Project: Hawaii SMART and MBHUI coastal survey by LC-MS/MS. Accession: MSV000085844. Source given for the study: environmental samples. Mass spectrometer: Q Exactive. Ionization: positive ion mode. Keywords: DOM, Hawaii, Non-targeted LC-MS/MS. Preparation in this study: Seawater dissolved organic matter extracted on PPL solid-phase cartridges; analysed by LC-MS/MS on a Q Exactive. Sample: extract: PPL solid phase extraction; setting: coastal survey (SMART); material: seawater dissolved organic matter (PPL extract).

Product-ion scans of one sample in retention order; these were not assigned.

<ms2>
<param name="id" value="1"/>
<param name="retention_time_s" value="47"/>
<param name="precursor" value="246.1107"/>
<masses>137.0710 138.0746 151.0827 152.0714 152.0904 164.0902 171.0845 185.0880 186.0999 187.1036 198.0953 200.0920 200.1112 210.0954 228.1060 230.0899 231.0932</masses>
<heights>3 10 6 4 6 4 3 5 23 100 6 6 9 23 8 8 78</heights>
</ms2>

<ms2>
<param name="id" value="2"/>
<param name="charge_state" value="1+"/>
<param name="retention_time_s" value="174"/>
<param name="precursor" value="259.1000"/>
<masses>81.0342 99.0446 197.0811</masses>
<heights>100 46 75</heights>
</ms2>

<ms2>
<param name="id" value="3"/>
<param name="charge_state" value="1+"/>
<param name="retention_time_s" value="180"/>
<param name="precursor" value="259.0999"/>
<masses>81.0341 99.0445 197.0810</masses>
<heights>100 45 69</heights>
</ms2>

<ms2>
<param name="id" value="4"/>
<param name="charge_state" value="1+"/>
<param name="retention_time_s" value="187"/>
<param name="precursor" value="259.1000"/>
<masses>81.0341 99.0445 197.0809</masses>
<heights>100 46 76</heights>
</ms2>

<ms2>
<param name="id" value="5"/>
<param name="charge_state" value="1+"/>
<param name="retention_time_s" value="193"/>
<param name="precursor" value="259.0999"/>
<masses>81.0341 99.0445 197.0809</masses>
<heights>100 47 71</heights>
</ms2>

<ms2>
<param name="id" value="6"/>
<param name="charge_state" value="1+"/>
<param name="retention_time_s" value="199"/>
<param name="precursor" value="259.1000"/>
<masses>81.0341 99.0445 197.0809</masses>
<heights>100 46 72</heights>
</ms2>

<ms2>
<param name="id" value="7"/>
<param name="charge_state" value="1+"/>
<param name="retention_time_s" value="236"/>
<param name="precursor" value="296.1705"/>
<masses>87.0447 89.0603 101.0602 103.0394 103.0757 131.0704 133.0860 147.0653 162.1026 163.0966 165.1121 175.0965 177.1137 191.0914 195.1131 251.1491 269.1597 279.1440</masses>
<heights>36 43 4 100 6 29 16 13 17 5 3 14 11 9 4 9 9 20</heights>
</ms2>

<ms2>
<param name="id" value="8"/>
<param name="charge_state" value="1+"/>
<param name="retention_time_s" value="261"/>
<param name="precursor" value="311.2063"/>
<masses>79.0549 81.0706 87.0447 89.0603 99.0446 99.0810 107.0708 133.0861 143.1068 151.0965 187.1325 207.1941 247.0953 265.1046 293.1016 293.1419 293.1948 311.2052</masses>
<heights>8 32 24 100 8 61 8 61 34 11 9 9 9 8 8 9 18 83</heights>
</ms2>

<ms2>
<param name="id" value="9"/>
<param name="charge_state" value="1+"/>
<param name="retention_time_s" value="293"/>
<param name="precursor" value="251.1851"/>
<masses>99.0809 115.0757 117.0913 135.1017 175.1330 251.1839</masses>
<heights>6 5 96 3 13 100</heights>
</ms2>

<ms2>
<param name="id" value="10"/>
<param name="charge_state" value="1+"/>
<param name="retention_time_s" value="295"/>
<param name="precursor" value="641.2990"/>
<masses>86.0970 120.0808 525.2888 583.2934 641.2994</masses>
<heights>1 1 10 27 100</heights>
</ms2>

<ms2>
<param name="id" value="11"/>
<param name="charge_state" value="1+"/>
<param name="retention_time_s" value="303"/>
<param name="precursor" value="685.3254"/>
<masses>86.0970 114.8506 120.0811 151.1170 243.7781 375.8329 439.1724 441.1413 454.2360 569.3130 627.3198 685.3256</masses>
<heights>3 1 1 1 1 1 1 2 1 11 26 100</heights>
</ms2>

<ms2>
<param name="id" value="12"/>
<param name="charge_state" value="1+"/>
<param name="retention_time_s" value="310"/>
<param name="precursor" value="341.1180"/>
<masses>90.9951 99.0442 107.0856 113.0601 135.0476 135.0803 137.0959 149.0365 157.1009 159.1168 173.0962 203.1067 217.1224 259.1322 277.1429 305.1378 323.1449 341.1177</masses>
<heights>49 3 3 15 50 3 3 100 3 4 4 3 4 5 3 5 4 91</heights>
</ms2>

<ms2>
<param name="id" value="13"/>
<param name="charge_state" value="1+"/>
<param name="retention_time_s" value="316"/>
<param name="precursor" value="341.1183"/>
<masses>90.9951 95.0861 109.0650 113.0601 119.0861 123.0805 133.1016 135.0476 135.0802 149.0365 161.0964 217.1223 259.1328 277.1436 305.1374 306.1409 323.1529 341.1180</masses>
<heights>52 4 4 18 4 4 4 57 4 100 4 4 6 5 4 4 4 98</heights>
</ms2>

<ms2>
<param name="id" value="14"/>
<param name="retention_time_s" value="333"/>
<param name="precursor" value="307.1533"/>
<masses>97.0654 107.0860 119.0859 121.1014 135.0805 149.0959 159.1172 187.1119 201.1277 205.1225 215.1067 243.1382 249.1103 271.1334 289.1077 289.1438 289.1801 307.1526</masses>
<heights>9 14 9 8 10 9 12 11 9 9 10 12 13 10 8 20 9 100</heights>
</ms2>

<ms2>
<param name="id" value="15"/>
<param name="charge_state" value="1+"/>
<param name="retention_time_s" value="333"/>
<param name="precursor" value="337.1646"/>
<masses>107.0860 119.0857 133.1013 159.1169 164.0708 171.1164 182.0815 187.1115 213.1269 231.1371 255.1383 259.1322 273.1136 273.1494 301.1436 319.1138 319.1550 337.1631</masses>
<heights>20 21 20 20 34 20 19 20 20 21 29 20 22 29 39 36 53 100</heights>
</ms2>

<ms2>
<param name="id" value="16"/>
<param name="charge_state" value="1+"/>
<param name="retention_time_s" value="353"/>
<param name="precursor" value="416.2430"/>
<masses>98.0969 107.0495 148.1121 161.0963 187.1122 193.0859 204.1383 287.1278 398.2316 416.2413</masses>
<heights>100 22 4 3 4 9 4 33 13 56</heights>
</ms2>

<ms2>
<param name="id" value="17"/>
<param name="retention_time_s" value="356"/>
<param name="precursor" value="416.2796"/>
<masses>81.0705 93.0704 95.0497 98.0969 105.0705 107.0495 110.0970 122.0968 135.0807 136.1121 148.1122 187.1120 193.0862 204.1385 287.1279 398.2307 398.2698 416.2841</masses>
<heights>1 1 1 38 1 10 2 1 1 2 2 2 3 1 13 3 12 100</heights>
</ms2>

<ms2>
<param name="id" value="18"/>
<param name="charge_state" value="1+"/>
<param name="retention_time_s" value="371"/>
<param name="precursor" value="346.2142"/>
<masses>95.0860 107.0859 109.1013 124.1120 133.1012 178.1589 214.1359 228.1596 274.1703 278.2115 292.2271 310.2378 311.1482 328.1566 328.2013 346.2141</masses>
<heights>1 1 1 1 1 1 1 3 2 1 20 33 2 1 4 100</heights>
</ms2>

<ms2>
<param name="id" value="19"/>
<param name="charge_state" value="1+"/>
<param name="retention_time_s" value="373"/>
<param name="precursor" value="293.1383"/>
<masses>89.0603 91.0548 101.0603 107.0861 145.1013 147.0808 159.1168 173.0961 187.1120 201.1272 229.1227 233.1173 247.1325 257.1179 275.0872 275.1282 275.1643 293.1372</masses>
<heights>26 23 59 20 20 26 21 21 32 19 44 27 29 25 27 42 25 100</heights>
</ms2>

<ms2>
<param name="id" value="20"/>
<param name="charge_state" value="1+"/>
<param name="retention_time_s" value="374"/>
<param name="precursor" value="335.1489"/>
<masses>95.0860 107.0859 131.0492 145.1012 151.0755 159.1171 161.0595 229.1224 243.1381 257.1171 271.1333 275.1280 289.1442 299.1284 299.1643 317.1385 317.1751 335.1474</masses>
<heights>16 15 17 18 21 14 16 19 16 19 21 24 23 17 18 34 23 100</heights>
</ms2>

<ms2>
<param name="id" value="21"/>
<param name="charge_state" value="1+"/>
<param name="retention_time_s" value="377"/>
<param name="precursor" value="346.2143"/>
<masses>95.0860 107.0859 121.1012 124.1123 178.1589 210.1494 228.1605 265.1434 278.2115 292.2272 293.1389 305.1368 310.2378 311.1484 328.1219 328.1566 328.2011 346.2138</masses>
<heights>1 1 1 1 1 1 2 1 1 18 1 1 29 1 1 2 4 100</heights>
</ms2>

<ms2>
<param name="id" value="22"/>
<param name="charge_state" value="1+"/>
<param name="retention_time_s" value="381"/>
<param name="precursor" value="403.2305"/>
<masses>98.0969 273.1677 331.1725 331.2088 345.1886 367.1924 385.1576 385.2075 403.2318</masses>
<heights>7 6 12 68 4 4 2 3 100</heights>
</ms2>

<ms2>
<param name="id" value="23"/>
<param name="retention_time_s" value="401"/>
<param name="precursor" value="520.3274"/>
<masses>81.0706 91.0548 93.0703 98.0969 107.0495 108.0813 109.0652 110.0969 126.0917 135.0803 161.0964 446.3293 458.2908 484.3053 502.2748 502.3167 520.3242</masses>
<heights>7 11 4 100 6 28 3 24 27 5 3 5 4 9 10 16 79</heights>
</ms2>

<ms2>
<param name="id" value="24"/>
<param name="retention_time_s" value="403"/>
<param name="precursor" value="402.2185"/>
<masses>98.0969 105.0341 163.0755 329.1936 330.1971 402.2180</masses>
<heights>15 3 13 14 76 100</heights>
</ms2>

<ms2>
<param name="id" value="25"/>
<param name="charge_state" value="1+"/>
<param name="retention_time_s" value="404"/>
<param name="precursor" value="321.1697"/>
<masses>81.0705 93.0706 95.0860 107.0860 109.1017 119.0860 137.0961 159.0807 161.0959 215.1433 243.1374 257.1537 261.1482 275.1645 285.1491 303.1262 303.1594 321.1684</masses>
<heights>19 18 18 20 17 24 24 35 18 17 19 31 22 29 26 18 54 100</heights>
</ms2>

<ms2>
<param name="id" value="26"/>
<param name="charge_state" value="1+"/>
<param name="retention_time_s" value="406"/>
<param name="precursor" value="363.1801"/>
<masses>93.0703 95.0861 105.0705 107.0860 109.0652 119.0860 135.0806 157.1010 159.1171 161.0961 191.0704 285.1483 299.1644 303.1591 317.1755 327.1592 345.1696 363.1789</masses>
<heights>15 16 16 18 16 18 15 15 15 15 17 18 30 38 19 28 58 100</heights>
</ms2>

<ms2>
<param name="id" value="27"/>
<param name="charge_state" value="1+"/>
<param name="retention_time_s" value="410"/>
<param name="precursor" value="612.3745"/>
<masses>86.0970 104.1074 132.1021 594.3643 612.3748</masses>
<heights>4 100 20 3 61</heights>
</ms2>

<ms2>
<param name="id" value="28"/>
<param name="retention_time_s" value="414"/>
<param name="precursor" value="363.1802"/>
<masses>93.0703 95.0858 107.0859 119.0858 135.0806 145.1013 149.0965 157.1010 161.0962 257.1535 271.1699 281.1541 299.1644 303.1591 317.1747 327.1594 345.1700 363.1789</masses>
<heights>14 14 14 18 15 14 16 15 14 14 14 14 27 28 17 27 49 100</heights>
</ms2>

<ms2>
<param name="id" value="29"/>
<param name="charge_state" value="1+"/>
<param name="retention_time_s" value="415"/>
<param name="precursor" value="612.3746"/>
<masses>86.0970 104.1075 132.1021 594.3647 612.3751</masses>
<heights>4 100 22 4 70</heights>
</ms2>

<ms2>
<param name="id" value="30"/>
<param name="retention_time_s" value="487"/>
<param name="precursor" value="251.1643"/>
<masses>99.0446 105.0703 107.0859 121.1014 131.0857 133.1013 145.1013 147.1171 149.0961 173.1325 187.1482 191.1431 205.1225 205.1590 215.1433 233.1178 233.1536 251.1617</masses>
<heights>100 20 26 19 21 31 23 22 18 24 18 32 19 28 19 21 64 52</heights>
</ms2>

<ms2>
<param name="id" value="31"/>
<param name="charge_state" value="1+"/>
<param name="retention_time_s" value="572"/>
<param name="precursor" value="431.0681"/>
<masses>91.0580 93.0372 95.0862 107.0861 114.0737 326.9647 334.3110 344.9765 367.9925 395.2232 415.0368</masses>
<heights>85 4 4 3 8 4 4 100 4 5 20</heights>
</ms2>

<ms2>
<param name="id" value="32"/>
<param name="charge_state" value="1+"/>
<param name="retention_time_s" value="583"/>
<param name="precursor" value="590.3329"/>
<masses>81.0704 91.0549 93.0704 95.0860 105.0704 107.0862 109.1018 110.0968 112.1124 119.0860 133.1016 145.1010 152.1070 178.0865 196.0970 546.3397 572.3217 590.3288</masses>
<heights>18 14 23 14 22 13 12 100 66 14 20 12 23 16 60 14 17 78</heights>
</ms2>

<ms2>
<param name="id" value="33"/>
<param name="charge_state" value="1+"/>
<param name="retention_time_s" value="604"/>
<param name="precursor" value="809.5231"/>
<masses>81.0706 86.0972 93.0509 94.0662 95.0865 119.0865 184.0735 185.0763 187.1122 460.8688 737.5034 809.5247</masses>
<heights>3 3 2 2 2 2 21 2 2 2 48 100</heights>
</ms2>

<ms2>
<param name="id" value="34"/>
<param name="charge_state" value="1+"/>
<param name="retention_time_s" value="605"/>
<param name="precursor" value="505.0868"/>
<masses>91.0580 114.0737 149.0450 167.0555 400.9844 402.9643 418.9954 489.0577</masses>
<heights>38 5 21 30 15 18 100 3</heights>
</ms2>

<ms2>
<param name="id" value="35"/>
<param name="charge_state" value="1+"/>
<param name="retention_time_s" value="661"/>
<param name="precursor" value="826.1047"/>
<masses>91.0579 149.0450 167.0555 184.0733 223.0642 225.0430 239.0948 283.0309 285.0096 299.0618 344.9766 359.0283 415.0358 418.9951 534.9706 552.9812 668.9559 757.0253</masses>
<heights>99 59 100 17 15 27 13 13 14 43 42 34 11 26 50 15 66 22</heights>
</ms2>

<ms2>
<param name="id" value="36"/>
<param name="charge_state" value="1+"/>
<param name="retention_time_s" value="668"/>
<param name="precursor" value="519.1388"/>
<masses>91.0579 149.0449 167.0555 221.0847 223.0639 225.0429 239.0952 281.0510 283.0304 299.0618 344.9764 359.0287 415.0365</masses>
<heights>21 24 31 3 4 6 7 15 13 100 22 8 9</heights>
</ms2>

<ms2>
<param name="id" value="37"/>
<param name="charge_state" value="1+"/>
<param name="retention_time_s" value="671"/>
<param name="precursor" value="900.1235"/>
<masses>91.0579 114.0738 149.0450 167.0555 221.0846 225.0429 239.0951 285.0096 299.0620 344.9766 359.0282 415.0371 418.9948 534.9699 608.9891 654.9060 668.9572 742.9755</masses>
<heights>100 11 34 49 9 15 18 9 27 51 15 38 18 12 13 9 8 14</heights>
</ms2>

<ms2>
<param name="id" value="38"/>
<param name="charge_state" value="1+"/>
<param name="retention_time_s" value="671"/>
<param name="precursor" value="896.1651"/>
<masses>91.0579 114.0737 149.0450 167.0555 221.0843 225.0433 239.0951 285.0094 299.0619 344.9767 359.0291 415.0371 418.9951 445.0832 460.9509 489.0544 534.9706 552.9836</masses>
<heights>98 12 68 100 25 29 54 11 50 36 23 26 69 18 16 12 34 13</heights>
</ms2>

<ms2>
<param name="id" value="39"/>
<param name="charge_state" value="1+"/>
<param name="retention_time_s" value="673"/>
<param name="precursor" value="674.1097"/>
<masses>91.0579 114.0736 149.0450 167.0555 184.0733 223.0637 225.0430 227.0223 239.0951 299.0620 400.9847 417.0161 418.9952 460.9516 478.9625 534.9703 552.9811 623.0419</masses>
<heights>37 4 35 66 10 94 100 21 9 7 4 10 31 9 4 73 22 20</heights>
</ms2>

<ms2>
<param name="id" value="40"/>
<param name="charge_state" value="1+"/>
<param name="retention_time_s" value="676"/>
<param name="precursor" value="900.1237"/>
<masses>91.0579 114.0736 149.0450 167.0555 221.0846 225.0429 239.0952 299.0619 344.9766 359.0289 415.0368 418.9951 460.9511 534.9706 608.9902 654.9037 668.9562 742.9759</masses>
<heights>100 13 42 52 10 19 18 26 45 15 28 22 11 12 15 9 10 15</heights>
</ms2>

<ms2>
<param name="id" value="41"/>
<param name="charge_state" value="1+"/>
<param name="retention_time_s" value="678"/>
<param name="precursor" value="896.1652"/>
<masses>91.0579 114.0737 149.0450 167.0555 221.0842 225.0425 239.0949 285.0099 299.0616 344.9765 355.0708 359.0281 415.0362 418.9956 445.0842 460.9512 489.0571 534.9702</masses>
<heights>100 12 71 99 24 32 62 15 52 29 14 24 23 66 18 18 14 43</heights>
</ms2>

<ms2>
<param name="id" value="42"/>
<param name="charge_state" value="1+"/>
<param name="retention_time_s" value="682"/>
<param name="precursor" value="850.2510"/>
<masses>91.0580 114.0737 149.0451 167.0555 223.0639 225.0430 239.0950 268.9784 281.0512 285.0097 299.0620 303.0204 341.0181 355.0702 359.0285 371.1017 373.0809 429.0891</masses>
<heights>75 8 16 26 21 23 8 16 11 57 68 11 7 100 55 20 14 20</heights>
</ms2>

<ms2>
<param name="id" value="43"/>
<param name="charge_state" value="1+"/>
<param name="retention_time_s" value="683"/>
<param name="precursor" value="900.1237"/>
<masses>91.0580 114.0737 149.0450 167.0555 221.0847 223.0635 225.0430 239.0951 299.0619 344.9767 359.0284 415.0377 418.9958 460.9514 534.9702 608.9891 654.9051 742.9738</masses>
<heights>100 14 46 59 9 10 25 22 30 25 11 13 21 15 13 17 8 15</heights>
</ms2>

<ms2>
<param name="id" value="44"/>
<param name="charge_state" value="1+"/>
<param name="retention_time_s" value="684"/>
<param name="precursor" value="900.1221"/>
<masses>91.0579 114.0738 149.0449 167.0555 221.0843 223.0636 225.0429 239.0954 299.0617 344.9764 359.0284 415.0378 418.9954 460.9509 534.9703 608.9883 654.9065 742.9748</masses>
<heights>100 12 45 56 11 11 26 21 29 23 12 11 20 14 15 14 10 15</heights>
</ms2>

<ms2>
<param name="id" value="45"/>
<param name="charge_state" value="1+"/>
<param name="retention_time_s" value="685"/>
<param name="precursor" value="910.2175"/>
<masses>91.0579 114.0737 149.0450 167.0555 223.0638 225.0430 239.0950 285.0097 299.0618 344.9764 355.0701 359.0284 415.0366 418.9953 429.0887 460.9507 475.0034 489.0572</masses>
<heights>100 13 48 67 23 28 27 37 62 27 56 44 25 52 15 14 23 14</heights>
</ms2>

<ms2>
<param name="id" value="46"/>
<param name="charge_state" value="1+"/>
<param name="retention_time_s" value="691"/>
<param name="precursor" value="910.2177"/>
<masses>91.0579 114.0737 149.0450 167.0556 223.0637 225.0431 239.0953 285.0097 299.0618 344.9766 355.0703 359.0286 415.0373 418.9954 429.0888 460.9524 475.0039 489.0565</masses>
<heights>100 13 54 70 22 26 26 38 57 23 64 46 24 58 13 12 23 15</heights>
</ms2>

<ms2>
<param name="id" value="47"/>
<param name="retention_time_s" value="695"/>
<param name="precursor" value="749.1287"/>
<masses>91.0580 149.0450 167.0556 189.0912 190.0945 223.0638 224.0646 225.0430 226.0440 239.0946 281.0509 283.0308 299.0619 300.0622 476.0053 492.0349 535.9703 609.9908</masses>
<heights>33 12 16 100 16 11 5 15 7 5 5 4 33 23 6 6 6 9</heights>
</ms2>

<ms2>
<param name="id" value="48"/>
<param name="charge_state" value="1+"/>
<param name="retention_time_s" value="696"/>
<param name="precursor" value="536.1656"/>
<masses>91.0579 149.0449 167.0555 221.0845 223.0636 225.0429 239.0950 281.0510 283.0304 299.0618 344.9765 359.0284 415.0368</masses>
<heights>12 21 26 4 4 5 8 16 8 100 16 8 11</heights>
</ms2>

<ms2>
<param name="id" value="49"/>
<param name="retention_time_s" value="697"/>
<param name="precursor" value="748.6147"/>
<masses>91.0580 149.0450 167.0555 184.0734 189.0911 225.0430 239.0950 299.0619 300.0631</masses>
<heights>17 8 11 4 100 5 4 10 3</heights>
</ms2>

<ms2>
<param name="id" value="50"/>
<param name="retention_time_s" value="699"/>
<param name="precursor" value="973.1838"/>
<masses>91.0580 114.0736 149.0450 150.0447 167.0556 168.0553 223.0639 225.0424 239.0951 299.0618 344.9756 359.0286 415.0370 416.0376 418.9949 419.9963 420.9945 421.9915</masses>
<heights>100 14 39 11 61 12 13 15 21 20 16 13 11 13 28 25 21 12</heights>
</ms2>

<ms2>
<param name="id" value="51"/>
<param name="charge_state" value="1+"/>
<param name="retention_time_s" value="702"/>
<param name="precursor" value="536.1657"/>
<masses>91.0580 149.0450 167.0555 221.0844 223.0637 225.0430 239.0950 281.0511 283.0305 299.0619 344.9766 359.0285 415.0369</masses>
<heights>12 20 25 4 4 5 8 16 7 100 16 8 12</heights>
</ms2>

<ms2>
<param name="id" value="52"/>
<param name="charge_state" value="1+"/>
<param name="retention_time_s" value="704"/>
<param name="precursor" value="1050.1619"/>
<masses>91.0580 114.0738 149.0450 167.0555 168.0553 221.0837 225.0422 239.0951 299.0616 301.0601 344.9759 346.9733 359.0284 418.9948 419.9967 420.9945 460.9527 536.9698</masses>
<heights>100 11 40 72 12 9 18 27 21 8 18 8 9 25 12 16 10 10</heights>
</ms2>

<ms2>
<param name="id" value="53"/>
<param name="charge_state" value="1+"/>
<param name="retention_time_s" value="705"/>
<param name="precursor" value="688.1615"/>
<masses>91.0580 114.0737 149.0450 167.0556 223.0637 225.0429 227.0223 239.0952 285.0096 299.0619 344.9766 355.0699 359.0287 400.9849 415.0369 418.9953 460.9509 489.0558</masses>
<heights>100 13 33 60 39 39 11 25 20 75 51 31 34 12 44 76 17 22</heights>
</ms2>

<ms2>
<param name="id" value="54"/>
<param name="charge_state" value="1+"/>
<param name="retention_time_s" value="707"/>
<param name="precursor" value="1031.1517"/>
<masses>91.0580 114.0739 149.0450 167.0557 168.0553 221.0842 225.0436 239.0950 240.0970 299.0613 300.0626 344.9777 345.9758 418.9953 419.9957 460.9493 534.9696 535.9711</masses>
<heights>100 16 62 68 12 14 18 32 12 26 13 22 13 48 31 13 16 21</heights>
</ms2>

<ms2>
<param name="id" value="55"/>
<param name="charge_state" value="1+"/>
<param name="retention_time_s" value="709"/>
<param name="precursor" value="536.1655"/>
<masses>91.0581 149.0450 167.0555 221.0848 223.0638 225.0433 239.0950 281.0512 283.0306 299.0619 344.9768 359.0287 415.0368</masses>
<heights>12 21 26 4 5 5 7 15 7 100 15 9 13</heights>
</ms2>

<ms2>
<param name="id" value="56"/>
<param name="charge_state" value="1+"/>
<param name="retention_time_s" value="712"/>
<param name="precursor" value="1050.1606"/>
<masses>91.0580 114.0738 149.0450 167.0556 168.0560 169.0524 221.0840 225.0430 239.0951 299.0614 344.9752 359.0308 415.0370 418.9952 419.9957 420.9936 460.9511 536.9701</masses>
<heights>100 11 37 74 10 8 12 17 25 22 16 9 10 24 12 12 10 9</heights>
</ms2>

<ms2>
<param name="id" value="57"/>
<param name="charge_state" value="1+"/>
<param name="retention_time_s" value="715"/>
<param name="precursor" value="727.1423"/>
<masses>91.0580 149.0450 167.0555 221.0846 225.0428 239.0951 281.0505 283.0305 285.0097 299.0618 344.9774 355.0705 400.9856 415.0374 418.9954 460.9517 489.0547 534.9711</masses>
<heights>81 46 66 24 24 54 13 11 17 91 17 15 16 12 100 18 14 20</heights>
</ms2>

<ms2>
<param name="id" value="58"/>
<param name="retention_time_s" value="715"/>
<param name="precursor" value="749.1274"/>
<masses>91.0579 114.0738 149.0449 150.0450 167.0554 168.0555 189.0910 190.0943 223.0635 225.0429 239.0949 299.0618 300.0616 476.0043 535.9698 577.5211 609.9898 698.0612</masses>
<heights>39 5 16 3 24 5 100 15 7 10 8 12 9 5 9 3 10 3</heights>
</ms2>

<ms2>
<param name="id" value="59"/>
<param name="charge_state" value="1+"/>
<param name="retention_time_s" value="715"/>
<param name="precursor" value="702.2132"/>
<masses>91.0579 149.0448 167.0554 223.0636 225.0429 227.0222 268.9782 281.0508 285.0096 297.0824 299.0616 303.0202 341.0175 355.0699 359.0283 371.1011 373.0804 429.0886</masses>
<heights>68 15 22 44 34 8 17 10 61 9 70 8 8 100 68 25 11 30</heights>
</ms2>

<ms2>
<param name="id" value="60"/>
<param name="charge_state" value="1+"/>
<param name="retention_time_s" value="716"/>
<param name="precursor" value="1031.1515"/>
<masses>91.0580 114.0738 149.0450 167.0556 221.0845 225.0430 239.0948 240.0962 285.0094 299.0616 300.0632 344.9775 359.0298 418.9953 419.9962 460.9509 534.9685 535.9703</masses>
<heights>100 15 66 79 20 22 48 13 14 33 13 20 14 52 25 17 16 20</heights>
</ms2>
